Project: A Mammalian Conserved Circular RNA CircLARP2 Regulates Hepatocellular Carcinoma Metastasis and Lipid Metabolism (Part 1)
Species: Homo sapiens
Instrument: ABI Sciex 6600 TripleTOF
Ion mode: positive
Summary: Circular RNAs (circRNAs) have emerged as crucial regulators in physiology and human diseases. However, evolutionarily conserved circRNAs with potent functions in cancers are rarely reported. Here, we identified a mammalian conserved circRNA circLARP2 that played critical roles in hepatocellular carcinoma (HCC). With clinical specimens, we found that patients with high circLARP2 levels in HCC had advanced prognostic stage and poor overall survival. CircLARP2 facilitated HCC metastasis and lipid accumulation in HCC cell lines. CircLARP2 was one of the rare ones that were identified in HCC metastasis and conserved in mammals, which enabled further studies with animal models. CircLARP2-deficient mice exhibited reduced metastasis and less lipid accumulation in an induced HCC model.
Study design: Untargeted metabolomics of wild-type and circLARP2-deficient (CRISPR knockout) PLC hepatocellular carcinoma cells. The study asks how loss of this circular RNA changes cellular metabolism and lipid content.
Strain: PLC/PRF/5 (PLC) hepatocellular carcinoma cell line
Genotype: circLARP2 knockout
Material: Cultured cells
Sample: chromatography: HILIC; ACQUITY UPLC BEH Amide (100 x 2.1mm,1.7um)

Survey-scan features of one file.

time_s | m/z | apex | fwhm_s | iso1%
323 | 528.982 | 2.8e3 | 9 | -
323 | 1033.987 | 2.6e3 | 9 | -
323 | 864.004 | 2.6e3 | 5 | -
324 | 978.501 | 1.2e4 | 15 | -
324 | 1031.486 | 6.1e3 | 6 | -
324 | 1071.977 | 5.7e3 | 7 | -
324 | 226.044 | 4.9e3 | 15 | -
324 | 595.969 | 4.6e3 | 8 | -
324 | 390.054 | 3.2e3 | 5 | -
324 | 754.994 | 3.0e3 | 11 | -
324 | 871.996 | 2.6e3 | 11 | -
324 | 913.001 | 2.5e3 | 12 | -
324 | 508.994 | 2.4e3 | 6 | -
324 | 650.492 | 1.0e4 | 17 | 51
324 | 814.998 | 5.8e3 | 8 | -
324 | 979.011 | 4.2e3 | 6 | -
324 | 285.974 | 3.6e3 | 6 | -
324 | 1046.953 | 3.1e3 | 8 | -
324 | 582.993 | 3.1e3 | 11 | -
325 | 1194.988 | 1.6e4 | 17 | -
325 | 694.983 | 1.5e4 | 7 | -
325 | 732.994 | 6.6e3 | 5 | -
325 | 736.958 | 5.4e3 | 6 | -
325 | 654.959 | 4.7e3 | 11 | -
325 | 1128.958 | 3.9e3 | 8 | 68
325 | 572.961 | 3.9e3 | 9 | -
325 | 490.957 | 3.5e3 | 7 | -
325 | 408.960 | 3.0e3 | 6 | -
325 | 900.969 | 2.8e3 | 20 | -
325 | 739.979 | 2.8e3 | 7 | -
325 | 664.992 | 2.7e3 | 7 | -
325 | 616.983 | 2.6e3 | 5 | -
325 | 555.002 | 2.5e3 | 6 | -
325 | 778.988 | 2.5e3 | 10 | -
325 | 1064.971 | 2.4e3 | 14 | -
325 | 907.977 | 1.3e4 | 9 | 58
325 | 826.476 | 6.8e3 | 6 | -
325 | 662.473 | 6.3e3 | 7 | 44
325 | 949.484 | 5.6e3 | 8 | -
325 | 1153.987 | 3.9e3 | 10 | -
325 | 450.975 | 3.6e3 | 15 | -
325 | 1165.971 | 3.6e3 | 7 | -
325 | 1113.475 | 3.2e3 | 5 | -
325 | 780.979 | 3.1e3 | 11 | -
325 | 698.973 | 2.4e3 | 12 | -
325 | 850.994 | 2.3e3 | 5 | -
325 | 494.031 | 2.2e3 | 12 | -
326 | 825.973 | 1.6e4 | 8 | 16
326 | 989.977 | 8.0e3 | 8 | 69
326 | 531.979 | 8.0e3 | 10 | -
326 | 785.474 | 7.2e3 | 7 | -
326 | 457.966 | 6.8e3 | 11 | 33
326 | 1001.958 | 6.6e3 | 7 | -
326 | 1124.966 | 4.9e3 | 8 | 33
326 | 326.055 | 4.9e3 | 10 | -
326 | 1084.466 | 3.6e3 | 5 | -
326 | 1072.979 | 2.8e3 | 5 | -
326 | 1195.489 | 2.5e3 | 8 | -
326 | 1154.489 | 2.4e3 | 8 | -
326 | 1038.968 | 2.4e3 | 5 | -
326 | 859.986 | 2.3e3 | 8 | 75
327 | 743.970 | 1.5e4 | 7 | 20
327 | 366.975 | 7.7e3 | 12 | -
327 | 703.476 | 7.4e3 | 6 | -
327 | 532.979 | 5.8e3 | 5 | -
327 | 1032.984 | 5.4e3 | 17 | -
327 | 744.472 | 5.4e3 | 9 | 57
327 | 324.036 | 3.9e3 | 7 | -
327 | 964.952 | 3.6e3 | 9 | -
327 | 1125.470 | 3.2e3 | 6 | -
327 | 792.966 | 3.1e3 | 5 | -
327 | 1002.464 | 3.0e3 | 7 | -
327 | 540.970 | 2.9e3 | 11 | -
327 | 570.041 | 2.7e3 | 9 | -
327 | 1177.947 | 2.4e3 | 5 | -
327 | 696.978 | 2.4e3 | 13 | -
327 | 657.973 | 2.4e3 | 7 | -
327 | 579.968 | 1.7e4 | 7 | 10
327 | 972.941 | 1.1e4 | 7 | 27
327 | 1054.948 | 8.9e3 | 6 | 27
327 | 878.956 | 8.7e3 | 7 | -
327 | 1136.945 | 7.5e3 | 7 | 38
327 | 960.959 | 7.0e3 | 6 | 34
327 | 919.957 | 6.7e3 | 6 | 23
327 | 1042.962 | 6.4e3 | 7 | -
327 | 1083.966 | 6.3e3 | 5 | -
327 | 867.476 | 5.8e3 | 8 | -
327 | 580.469 | 5.8e3 | 7 | -
327 | 472.993 | 5.5e3 | 11 | -
327 | 621.476 | 5.2e3 | 7 | -
327 | 800.946 | 4.4e3 | 5 | -
327 | 449.977 | 4.2e3 | 13 | -
327 | 879.459 | 4.1e3 | 5 | -
327 | 539.468 | 4.0e3 | 6 | -
327 | 390.049 | 3.9e3 | 7 | -
327 | 718.945 | 3.8e3 | 8 | -
327 | 500.995 | 3.7e3 | 4 | -
327 | 1043.461 | 3.5e3 | 6 | -
327 | 756.456 | 3.4e3 | 5 | -
327 | 254.984 | 3.4e3 | 5 | -
327 | 695.980 | 3.3e3 | 5 | -
327 | 920.466 | 3.3e3 | 7 | -
327 | 961.464 | 3.2e3 | 5 | 73
327 | 345.014 | 3.2e3 | 7 | -
327 | 874.968 | 3.1e3 | 7 | -
327 | 614.981 | 3.1e3 | 10 | -
327 | 575.973 | 3.1e3 | 8 | -
327 | 568.993 | 3.1e3 | 3 | -
327 | 669.957 | 3.0e3 | 4 | -
327 | 1095.942 | 2.9e3 | 5 | -
327 | 736.973 | 2.8e3 | 8 | -
327 | 886.950 | 2.7e3 | 3 | -
327 | 833.958 | 2.7e3 | 3 | -
327 | 1166.471 | 2.7e3 | 5 | -
327 | 508.985 | 2.7e3 | 13 | -
327 | 1047.964 | 2.6e3 | 4 | -
327 | 545.016 | 2.5e3 | 10 | -
328 | 808.935 | 1.9e4 | 7 | -
328 | 661.969 | 1.6e4 | 5 | 18
328 | 890.940 | 1.4e4 | 6 | 37
328 | 591.947 | 8.8e3 | 5 | -
328 | 796.955 | 8.1e3 | 6 | 16
328 | 632.948 | 7.6e3 | 6 | -
328 | 837.953 | 7.2e3 | 5 | 21
328 | 703.470 | 5.4e3 | 7 | -
328 | 344.987 | 4.1e3 | 7 | -
328 | 282.977 | 3.7e3 | 10 | -
328 | 931.939 | 3.6e3 | 5 | 57
328 | 797.454 | 3.4e3 | 5 | -
328 | 838.456 | 3.3e3 | 5 | -
328 | 254.979 | 3.0e3 | 14 | -
328 | 742.965 | 2.8e3 | 5 | -
328 | 633.448 | 2.7e3 | 5 | -
328 | 751.958 | 2.3e3 | 5 | -
328 | 312.036 | 2.3e3 | 5 | -
328 | 498.466 | 2.3e3 | 3 | -
329 | 726.931 | 2.0e4 | 7 | 17
329 | 144.983 | 1.5e4 | 11 | -
329 | 539.969 | 1.3e4 | 10 | -
329 | 673.949 | 1.0e4 | 4 | 15
329 | 550.945 | 9.4e3 | 5 | -
329 | 497.965 | 8.7e3 | 7 | -
329 | 755.953 | 7.7e3 | 7 | -
329 | 120.965 | 6.8e3 | 11 | -
329 | 332.948 | 6.8e3 | 7 | -
329 | 390.992 | 5.8e3 | 12 | -
329 | 286.971 | 5.1e3 | 5 | -
329 | 685.928 | 4.6e3 | 5 | -
329 | 882.950 | 4.6e3 | 7 | -
329 | 660.960 | 3.9e3 | 6 | -
329 | 715.456 | 3.5e3 | 5 | -
329 | 710.959 | 3.5e3 | 5 | -
329 | 996.903 | 3.4e3 | 4 | -
329 | 204.968 | 3.3e3 | 10 | -
329 | 1013.940 | 3.3e3 | 5 | -
329 | 902.923 | 3.1e3 | 3 | -
329 | 285.978 | 3.1e3 | 3 | -
329 | 914.892 | 3.0e3 | 4 | -
329 | 602.925 | 2.7e3 | 5 | -
329 | 792.956 | 2.6e3 | 6 | -
329 | 1078.907 | 2.5e3 | 3 | -
329 | 824.967 | 2.3e3 | 8 | -
329 | 418.987 | 2.2e3 | 15 | -
329 | 644.930 | 1.9e4 | 7 | 15
329 | 562.926 | 1.6e4 | 5 | 15
329 | 714.953 | 1.0e4 | 5 | -
329 | 480.923 | 1.0e4 | 5 | 16
329 | 509.947 | 7.7e3 | 6 | -
329 | 496.954 | 7.6e3 | 6 | -
329 | 832.898 | 5.9e3 | 5 | -
329 | 578.958 | 5.8e3 | 7 | -
329 | 414.953 | 5.7e3 | 5 | -
329 | 750.890 | 5.3e3 | 4 | -
329 | 668.891 | 5.1e3 | 4 | -
329 | 546.952 | 4.9e3 | 7 | -
329 | 636.941 | 4.5e3 | 5 | -
329 | 521.925 | 4.4e3 | 4 | -
329 | 674.454 | 3.8e3 | 5 | 42
329 | 849.935 | 3.6e3 | 5 | -
329 | 468.943 | 3.3e3 | 4 | -
329 | 160.033 | 3.3e3 | 9 | -
329 | 242.960 | 3.1e3 | 5 | -
329 | 738.911 | 2.9e3 | 3 | -
329 | 861.920 | 2.6e3 | 3 | -
329 | 722.938 | 2.6e3 | 3 | -
329 | 1066.928 | 2.4e3 | 4 | -
329 | 820.923 | 2.3e3 | 3 | -
330 | 192.099 | 1.3e4 | 4 | -
330 | 250.949 | 9.0e3 | 5 | -
330 | 122.070 | 8.1e3 | 19 | -
330 | 398.921 | 7.5e3 | 5 | -
330 | 316.919 | 6.8e3 | 6 | -
330 | 144.927 | 6.2e3 | 6 | -
330 | 308.929 | 4.9e3 | 5 | -
330 | 685.938 | 4.4e3 | 5 | -
330 | 344.982 | 3.7e3 | 3 | -
330 | 592.448 | 2.8e3 | 5 | -
330 | 472.941 | 2.7e3 | 6 | -
330 | 520.916 | 2.3e3 | 4 | -
331 | 208.072 | 6.8e3 | 4 | -
331 | 144.046 | 4.2e3 | 20 | -
331 | 123.056 | 2.8e3 | 7 | -
331 | 301.137 | 2.3e3 | 12 | -
332 | 491.054 | 1.3e4 | 2 | -
332 | 485.988 | 9.8e3 | 4 | -
332 | 340.032 | 6.6e3 | 3 | -
332 | 420.982 | 3.9e3 | 3 | -
332 | 170.118 | 3.6e3 | 7 | -
332 | 463.036 | 2.5e3 | 5 | -
332 | 256.013 | 1.8e4 | 3 | -
332 | 216.021 | 1.4e4 | 3 | -
332 | 520.083 | 1.1e4 | 3 | -
332 | 149.991 | 1.0e4 | 5 | -
332 | 409.052 | 8.9e3 | 2 | -
332 | 450.010 | 5.8e3 | 2 | -
332 | 655.064 | 5.4e3 | 5 | -
332 | 170.115 | 4.9e3 | 4 | -
332 | 338.980 | 4.6e3 | 4 | -
332 | 265.008 | 3.2e3 | 5 | -
332 | 278.961 | 2.8e3 | 5 | -
332 | 239.981 | 2.3e3 | 10 | -
333 | 549.106 | 1.6e4 | 4 | -
333 | 800.191 | 1.6e4 | 2 | 24
333 | 438.077 | 1.5e4 | 3 | 15
333 | 705.135 | 1.2e4 | 3 | -
333 | 594.108 | 7.7e3 | 2 | -
333 | 795.123 | 7.7e3 | 3 | -
333 | 389.988 | 5.4e3 | 3 | -
333 | 501.017 | 4.6e3 | 3 | -
333 | 589.098 | 4.6e3 | 3 | -
333 | 174.010 | 4.5e3 | 3 | -
333 | 906.154 | 4.4e3 | 3 | -
333 | 213.014 | 4.2e3 | 4 | -
333 | 391.001 | 4.2e3 | 5 | -
333 | 97.027 | 4.1e3 | 3 | -
333 | 502.030 | 4.1e3 | 4 | -
333 | 376.047 | 3.9e3 | 4 | -
333 | 853.171 | 3.6e3 | 4 | -
333 | 367.044 | 3.6e3 | 8 | -
333 | 613.057 | 3.0e3 | 3 | -
333 | 584.999 | 2.3e3 | 4 | -
334 | 731.180 | 1.9e4 | 3 | 26
334 | 507.097 | 1.5e4 | 3 | -
334 | 773.201 | 1.1e4 | 3 | -
334 | 399.097 | 1.1e4 | 4 | -
334 | 618.127 | 9.0e3 | 3 | 21
334 | 302.061 | 5.9e3 | 4 | -
334 | 842.211 | 5.1e3 | 3 | -
334 | 119.009 | 3.0e3 | 3 | -
334 | 446.121 | 2.5e3 | 5 | -
334 | 724.083 | 2.5e3 | 3 | -
334 | 301.014 | 2.4e3 | 5 | -
335 | 662.176 | 1.4e4 | 3 | 25
335 | 704.196 | 9.2e3 | 3 | -
335 | 746.220 | 6.3e3 | 4 | 30
335 | 414.067 | 5.2e3 | 5 | -
335 | 504.058 | 5.0e3 | 6 | -
335 | 591.127 | 4.8e3 | 4 | -
335 | 410.027 | 4.5e3 | 5 | -
335 | 541.094 | 4.4e3 | 4 | -
335 | 376.115 | 3.7e3 | 4 | -
335 | 615.084 | 3.3e3 | 4 | -
335 | 642.136 | 2.3e3 | 5 | -
335 | 744.178 | 2.3e3 | 5 | -
335 | 593.168 | 1.6e4 | 4 | 19
335 | 420.081 | 6.4e3 | 6 | -
335 | 303.041 | 5.5e3 | 4 | -
335 | 388.046 | 4.8e3 | 3 | -
335 | 480.097 | 4.8e3 | 6 | -
335 | 418.136 | 3.5e3 | 4 | -
335 | 563.079 | 3.3e3 | 4 | -
335 | 265.088 | 3.0e3 | 3 | -
335 | 466.161 | 3.0e3 | 4 | -
335 | 573.126 | 2.9e3 | 5 | -
335 | 633.148 | 2.9e3 | 5 | -
336 | 651.162 | 1.8e4 | 5 | 23
336 | 232.166 | 7.5e3 | 15 | -
336 | 158.031 | 7.0e3 | 5 | -
336 | 591.228 | 6.6e3 | 4 | 29
336 | 115.050 | 4.6e3 | 6 | -
336 | 667.138 | 4.5e3 | 5 | -
336 | 546.081 | 3.9e3 | 5 | -
336 | 476.131 | 3.6e3 | 4 | -
336 | 717.191 | 3.4e3 | 4 | -
336 | 172.031 | 3.0e3 | 7 | -
336 | 716.124 | 2.7e3 | 4 | -
336 | 657.110 | 2.7e3 | 4 | -
336 | 347.059 | 2.6e3 | 3 | -
336 | 722.293 | 2.4e3 | 4 | -
336 | 454.153 | 2.3e3 | 5 | -
337 | 114.064 | 1.4e4 | 6 | 6
337 | 309.049 | 1.3e4 | 6 | -
337 | 804.212 | 1.3e4 | 4 | 36
337 | 289.097 | 1.2e4 | 5 | -
337 | 131.673 | 9.6e3 | 5 | 13
337 | 369.071 | 8.4e3 | 6 | -
337 | 393.030 | 5.7e3 | 7 | -
337 | 957.264 | 5.5e3 | 5 | -
337 | 158.027 | 5.5e3 | 5 | -
337 | 514.088 | 3.6e3 | 3 | -
337 | 522.114 | 3.6e3 | 6 | -
337 | 361.038 | 3.1e3 | 6 | -
337 | 295.100 | 2.5e3 | 6 | -
337 | 352.073 | 2.4e3 | 6 | -
337 | 1110.314 | 2.3e3 | 3 | -
337 | 416.194 | 1.9e4 | 5 | 18
337 | 941.285 | 9.2e3 | 4 | 46
337 | 152.021 | 8.0e3 | 8 | -
337 | 411.092 | 6.8e3 | 5 | -
337 | 569.245 | 6.3e3 | 5 | 34
337 | 547.263 | 6.1e3 | 5 | -
337 | 462.098 | 5.2e3 | 5 | -
337 | 504.121 | 4.6e3 | 5 | -
337 | 564.142 | 3.6e3 | 5 | -
337 | 435.051 | 3.1e3 | 6 | -
337 | 184.071 | 2.9e3 | 3 | -
337 | 153.588 | 2.5e3 | 5 | -
337 | 135.631 | 2.5e3 | 5 | -
337 | 772.349 | 2.3e3 | 4 | -
338 | 198.022 | 6.2e3 | 6 | -
338 | 678.330 | 4.7e3 | 5 | -
338 | 282.004 | 3.0e3 | 5 | -
338 | 809.398 | 2.6e3 | 4 | -
339 | 258.041 | 5.1e3 | 6 | -
339 | 158.117 | 5.8e3 | 5 | -
339 | 144.925 | 3.4e3 | 4 | -
340 | 186.994 | 2.0e4 | 5 | -
340 | 268.997 | 2.0e4 | 7 | -
340 | 104.991 | 1.4e4 | 5 | -
340 | 337.145 | 1.3e4 | 3 | -
340 | 120.100 | 5.8e3 | 17 | -
340 | 279.976 | 4.5e3 | 5 | -
340 | 123.054 | 3.9e3 | 14 | -
340 | 292.956 | 3.2e3 | 4 | -
340 | 280.025 | 3.0e3 | 5 | -
341 | 317.076 | 6.0e3 | 7 | -
341 | 255.096 | 2.9e3 | 12 | -
341 | 125.021 | 1.1e4 | 3 | -
341 | 275.057 | 6.1e3 | 3 | -
341 | 357.060 | 3.2e3 | 4 | -
341 | 141.984 | 3.0e3 | 3 | -
341 | 246.029 | 2.4e3 | 4 | -
342 | 323.216 | 2.0e4 | 4 | 16
342 | 102.091 | 9.8e3 | 5 | -
342 | 345.195 | 9.4e3 | 4 | -
342 | 203.138 | 7.5e3 | 5 | -
342 | 387.069 | 6.8e3 | 7 | -
342 | 140.041 | 4.4e3 | 7 | -
342 | 303.063 | 3.9e3 | 3 | -
342 | 552.073 | 3.8e3 | 4 | 22
342 | 458.117 | 3.8e3 | 7 | -
343 | 263.072 | 1.7e4 | 5 | 9
343 | 200.067 | 1.6e4 | 5 | 9
343 | 247.138 | 1.2e4 | 7 | -
343 | 161.614 | 8.5e3 | 6 | -
343 | 468.086 | 7.3e3 | 8 | -
343 | 609.131 | 5.3e3 | 7 | -
343 | 140.993 | 4.5e3 | 5 | -
343 | 76.039 | 2.5e3 | 5 | -
343 | 834.148 | 2.4e3 | 5 | -
343 | 369.221 | 2.4e3 | 5 | -
343 | 763.630 | 2.3e3 | 3 | -
343 | 120.002 | 1.4e4 | 5 | -
343 | 103.038 | 1.3e4 | 5 | -
343 | 125.019 | 8.3e3 | 3 | -
343 | 204.122 | 5.1e3 | 31 | -
343 | 528.109 | 4.7e3 | 7 | 41
343 | 279.045 | 4.0e3 | 4 | -
343 | 810.186 | 3.1e3 | 7 | 42
343 | 343.022 | 2.6e3 | 12 | -
343 | 486.236 | 2.5e3 | 4 | -
343 | 85.028 | 2.4e3 | 7 | -
344 | 170.116 | 1.0e4 | 5 | -
344 | 640.127 | 4.8e3 | 4 | -
344 | 710.644 | 2.9e3 | 5 | -
344 | 316.112 | 2.7e3 | 3 | -
345 | 728.184 | 1.7e4 | 6 | 29
345 | 466.171 | 7.3e3 | 4 | 28
345 | 84.044 | 7.0e3 | 12 | -
345 | 869.226 | 5.7e3 | 5 | 45
345 | 603.119 | 3.9e3 | 8 | 30
345 | 448.111 | 3.5e3 | 8 | -
345 | 497.195 | 3.5e3 | 3 | -
345 | 744.160 | 3.4e3 | 4 | 31
345 | 211.102 | 3.1e3 | 6 | -
345 | 574.125 | 2.7e3 | 3 | 49
345 | 137.070 | 2.5e3 | 10 | -
345 | 693.115 | 2.5e3 | 4 | -
345 | 440.093 | 2.4e3 | 4 | -
345 | 599.155 | 2.3e3 | 5 | -
345 | 142.047 | 1.6e4 | 11 | 6
345 | 306.071 | 9.8e3 | 9 | -
345 | 180.002 | 8.6e3 | 17 | -
345 | 321.039 | 7.6e3 | 4 | 15
345 | 295.101 | 5.6e3 | 5 | -
345 | 669.146 | 4.9e3 | 7 | -
345 | 403.224 | 2.8e3 | 6 | -
345 | 581.127 | 2.8e3 | 6 | -
345 | 750.164 | 2.6e3 | 6 | 42
346 | 476.129 | 7.8e3 | 5 | 24
